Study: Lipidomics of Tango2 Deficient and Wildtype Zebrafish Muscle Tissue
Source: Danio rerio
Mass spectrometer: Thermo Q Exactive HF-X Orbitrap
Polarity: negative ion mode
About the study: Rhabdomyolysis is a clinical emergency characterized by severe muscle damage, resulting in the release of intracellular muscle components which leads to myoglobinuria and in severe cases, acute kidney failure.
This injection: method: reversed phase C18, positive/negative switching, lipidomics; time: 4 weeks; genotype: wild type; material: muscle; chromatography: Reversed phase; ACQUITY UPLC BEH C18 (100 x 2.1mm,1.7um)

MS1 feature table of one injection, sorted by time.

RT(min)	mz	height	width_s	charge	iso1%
11.41	1514.156	2.7e6	8	1	81
11.41	283.264	1.6e6	8	-	-
11.41	1688.211	1.4e6	6	1	82
11.41	1593.209	1.4e6	8	-	-
11.41	1560.197	1.0e6	5	1	80
11.41	508.342	8.7e5	9	-	-
11.41	651.056	8.1e5	38	-	-
11.41	1663.201	5.9e5	6	-	-
11.41	750.514	5.7e5	26	-	-
11.44	281.249	2.8e6	8	1	19
11.44	647.637	2.8e6	7	1	56
11.44	1610.193	1.6e6	8	1	125
11.44	947.591	8.9e5	6	-	-
11.44	946.588	8.6e5	8	-	-
11.44	813.072	4.0e5	10	-	-
11.46	1672.244	1.7e6	6	1	59
11.46	1019.545	1.6e6	8	1	71
11.46	842.634	1.6e6	7	-	-
11.46	916.677	1.6e6	5	-	-
11.46	848.651	1.4e6	5	-	-
11.46	1591.243	1.3e6	8	-	-
11.46	854.676	1.2e6	5	-	-
11.46	764.526	8.2e5	45	-	-
11.46	821.079	7.1e5	21	-	-
11.46	782.610	5.9e5	10	-	-
11.46	1028.874	5.5e5	10	-	-
11.48	800.615	3.4e6	11	1	41
11.48	790.578	2.7e6	13	1	61
11.48	824.622	2.4e6	10	1	49
11.48	976.682	2.3e6	6	1	64
11.48	1644.272	1.6e6	6	-	-
11.48	747.499	9.1e5	27	-	-
11.48	1604.216	8.7e5	13	-	-
11.48	653.586	6.8e5	5	-	-
11.48	1502.156	5.4e5	8	1	111
11.50	677.647	3.2e6	7	1	54
11.50	880.572	2.3e6	6	-	-
11.50	688.531	2.1e6	9	1	52
11.50	349.275	1.9e6	7	-	-
11.50	828.661	1.7e6	5	-	-
